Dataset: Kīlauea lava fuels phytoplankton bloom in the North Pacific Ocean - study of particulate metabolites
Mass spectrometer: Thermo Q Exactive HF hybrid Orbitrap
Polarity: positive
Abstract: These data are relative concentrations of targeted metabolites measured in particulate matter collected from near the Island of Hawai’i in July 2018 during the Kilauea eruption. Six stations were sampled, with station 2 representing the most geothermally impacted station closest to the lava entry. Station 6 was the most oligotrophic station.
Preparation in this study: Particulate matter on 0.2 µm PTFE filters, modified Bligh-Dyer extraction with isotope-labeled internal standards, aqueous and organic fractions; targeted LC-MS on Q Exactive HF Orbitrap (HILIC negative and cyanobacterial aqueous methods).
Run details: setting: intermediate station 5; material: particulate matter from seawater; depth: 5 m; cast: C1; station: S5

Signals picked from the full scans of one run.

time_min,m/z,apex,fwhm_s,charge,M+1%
0.99,143.068,4.8e5,2,-,-
0.99,329.171,3.2e5,3,-,-
0.99,358.163,9.6e4,2,-,-
0.99,235.907,9.6e4,28,-,-
0.99,194.139,9.4e4,3,-,-
0.99,151.112,8.1e4,30,-,-
0.99,309.939,8.1e4,19,-,-
0.99,203.998,8.0e4,19,-,-
0.99,157.086,6.9e4,17,-,-
0.99,120.081,6.5e4,3,-,-
0.99,215.053,6.4e4,5,-,-
0.99,401.130,1.6e5,3,-,-
0.99,110.522,1.1e5,5,-,-
0.99,193.974,8.1e4,13,-,-
0.99,280.993,7.4e4,17,-,-
0.99,108.081,5.8e4,6,-,-
0.99,221.105,5.3e4,2,-,-
1.00,153.091,1.2e5,58,-,-
1.00,301.176,8.0e4,3,-,-
1.00,375.038,5.9e4,3,-,-
1.00,93.070,5.7e4,4,-,-
1.01,180.073,7.7e5,19,-,-
1.01,332.955,1.3e5,22,-,-
1.01,272.962,1.1e5,15,-,-
1.01,94.547,3.9e5,15,-,-
1.01,129.979,1.4e5,190,-,-
1.01,177.055,1.3e5,242,-,-
1.01,110.522,1.2e5,1,-,-
1.01,179.068,5.8e4,2,-,-
1.02,282.095,5.7e5,2,1,14
1.02,285.145,5.5e5,3,2,22
1.02,93.045,1.4e5,2,-,-
1.02,236.985,1.1e5,147,-,-
1.02,229.938,6.6e4,8,-,-
1.02,170.961,6.6e4,86,-,-
1.02,186.897,6.3e4,2,-,-
1.02,113.108,6.2e4,6,-,-
1.02,318.975,5.6e4,6,-,-
1.02,286.949,5.5e4,7,-,-
1.02,155.070,4.6e4,4,-,-
1.02,182.590,2.7e5,3,2,26
1.02,175.079,2.0e5,2,-,-
1.02,294.074,1.4e5,2,-,-
1.02,338.023,1.1e5,2,-,-
1.02,340.021,1.1e5,2,-,-
1.02,92.523,7.7e4,15,-,-
1.02,102.533,7.3e4,16,-,-
1.02,174.149,6.7e4,3,-,-
1.02,296.779,5.2e4,2,-,-
1.02,215.980,5.2e4,11,-,-
1.02,171.102,4.7e4,4,-,-
1.03,100.113,8.4e5,3,-,-
1.03,183.598,3.1e5,2,-,-
1.03,203.139,2.6e5,2,-,-
1.03,180.575,1.3e5,6,-,-
1.03,366.189,9.7e4,2,-,-
1.03,160.023,7.0e4,26,-,-
1.03,130.086,5.2e4,9,-,-
1.03,122.547,4.7e5,15,-,-
1.03,273.089,3.8e5,3,-,-
1.03,160.108,3.2e5,2,-,-
1.03,291.070,2.6e5,2,-,-
1.03,225.087,1.8e5,2,-,-
1.03,185.154,6.1e4,45,-,-
1.03,239.967,5.8e4,18,-,-
1.03,106.066,4.9e4,9,-,-
1.03,163.075,4.7e4,49,-,-
1.04,136.062,7.9e5,3,-,-
1.04,269.088,1.7e5,2,-,-
1.04,111.092,1.6e5,3,-,-
1.04,194.010,6.1e4,35,-,-
1.04,152.947,6.1e4,3,-,-
1.04,169.009,4.5e4,4,-,-
1.04,110.522,1.4e5,2,-,-
1.04,153.055,5.1e4,3,-,-
1.04,369.051,4.4e4,2,-,-
1.04,255.011,4.2e4,2,-,-
1.05,222.116,4.7e5,3,-,-
1.05,158.118,3.7e5,3,-,-
1.05,187.144,1.1e5,9,-,-
1.05,153.041,1.7e5,2,-,-
1.05,206.121,1.2e5,3,-,-
1.05,262.913,7.7e4,26,-,-
1.05,171.063,5.7e4,10,-,-
1.05,111.012,5.4e4,2,-,-
1.06,240.181,2.3e5,2,-,-
1.06,212.149,8.8e4,2,-,-
1.06,222.623,7.1e4,4,-,-
1.06,233.079,6.9e4,2,-,-
1.06,301.140,1.0e5,3,-,-
1.06,138.043,8.0e4,2,-,-
1.07,168.052,7.2e5,2,-,-
1.07,231.084,3.9e5,3,-,-
1.07,146.154,3.3e5,3,-,-
1.07,159.028,2.6e5,2,-,-
1.07,187.094,1.7e5,3,-,-
1.07,91.028,1.2e5,27,-,-
1.07,182.104,9.8e4,2,-,-
1.07,238.067,6.1e4,4,-,-
1.07,209.102,4.8e4,2,-,-
1.07,113.024,4.6e4,1,-,-
1.07,185.042,7.9e5,3,-,-
1.07,207.024,1.2e5,3,-,-
1.07,196.046,1.2e5,4,-,-
1.07,212.023,7.7e4,4,-,-
1.07,198.995,5.8e4,3,-,-
1.07,177.013,5.0e4,2,-,-
1.07,129.066,5.0e4,1,-,-
1.07,247.013,4.7e4,2,-,-
1.07,328.828,4.4e4,3,-,-
1.08,127.050,2.2e5,2,-,-
1.08,277.126,2.0e5,3,-,-
1.08,231.035,1.1e5,3,-,-
1.08,199.181,1.0e5,3,-,-
1.08,134.045,7.8e4,3,-,-
1.08,257.186,7.4e4,2,-,-
1.08,135.102,6.6e4,4,-,-
1.08,214.056,5.8e4,2,-,-
1.09,181.127,3.1e5,2,-,-
1.09,219.134,1.1e5,4,-,-
1.09,183.989,5.8e4,14,-,-
1.09,193.924,4.8e4,4,-,-
1.09,135.117,4.7e4,15,-,-
1.10,225.087,5.9e4,2,-,-
1.10,246.145,4.7e4,3,-,-
1.10,97.029,4.6e4,2,-,-
1.10,137.002,4.5e4,19,-,-
1.10,121.065,4.4e4,9,-,-
1.10,284.099,3.6e5,3,-,-
1.10,186.039,1.8e5,2,-,-
1.10,306.081,1.1e5,2,-,-
1.10,108.081,4.8e4,41,-,-
1.10,157.029,4.0e4,3,-,-
1.11,343.150,1.8e5,3,-,-
1.11,165.091,1.6e5,5,-,-
1.11,112.051,7.1e4,2,-,-
1.11,294.181,7.1e4,2,-,-
1.11,217.155,5.9e4,2,-,-
1.11,121.101,4.8e4,65,-,-
1.12,189.123,1.1e5,5,-,-
1.12,109.092,7.0e4,2,-,-
1.12,173.130,2.9e5,2,-,-
1.12,127.125,2.8e5,2,-,-
1.12,257.608,9.6e4,3,-,-
1.12,105.070,5.1e4,6,-,-
1.12,111.012,4.4e4,11,-,-
1.13,180.575,1.0e5,5,-,-
1.13,206.139,6.3e4,2,-,-
1.13,171.102,5.7e4,51,-,-
1.13,135.965,5.0e4,6,-,-
1.13,264.930,4.2e4,1,-,-
1.13,221.942,4.2e4,2,-,-
1.13,137.096,9.4e4,22,-,-
1.13,149.060,7.4e4,6,-,-
1.13,210.050,5.9e4,2,-,-
1.13,170.994,5.8e4,34,-,-
1.13,233.960,3.9e4,3,-,-
1.14,103.055,3.5e5,2,-,-
1.14,110.522,1.5e5,5,-,-
1.14,241.105,1.1e5,10,-,-
1.14,128.071,8.0e4,6,-,-
1.14,123.081,7.9e4,54,-,-
1.14,131.049,7.7e4,2,-,-
1.14,107.050,5.9e4,5,-,-
1.14,101.071,5.6e4,8,-,-
1.14,154.980,4.5e4,14,-,-
1.14,165.091,2.1e5,10,-,-
1.14,93.070,5.4e4,42,-,-
1.14,293.961,4.1e4,7,-,-
1.14,176.992,3.8e4,2,-,-
1.14,171.084,3.6e4,5,-,-
1.15,223.094,3.3e5,15,-,-
1.15,246.170,1.0e5,12,-,-
1.15,147.080,8.2e4,18,-,-
1.15,268.104,4.8e4,2,-,-
1.15,180.102,3.5e4,2,-,-
1.15,211.062,3.3e4,2,-,-
1.16,203.139,1.5e5,5,-,-
1.16,99.014,8.6e4,10,-,-
1.16,135.081,4.4e4,9,-,-
1.16,112.076,4.3e4,15,-,-
1.16,200.128,4.1e4,2,-,-
1.16,119.086,1.6e5,18,-,-
1.16,307.126,6.5e4,2,-,-
1.16,110.060,4.3e4,10,-,-
1.17,252.109,3.4e5,3,1,10
1.17,183.102,2.4e5,12,-,-
1.17,162.077,2.0e5,3,-,-
1.17,97.029,5.1e4,10,-,-
1.17,244.947,4.8e4,3,-,-
1.17,133.927,4.7e4,61,-,-
1.17,165.983,3.9e4,7,-,-
1.17,179.068,3.8e4,6,-,-
1.17,110.522,1.2e5,4,-,-
1.17,340.793,4.1e4,7,-,-
1.17,125.964,3.5e4,7,-,-
1.17,150.027,3.4e4,6,-,-
1.18,124.076,1.3e5,3,-,-
1.18,180.574,7.1e4,7,-,-
1.18,233.150,7.4e4,5,-,-
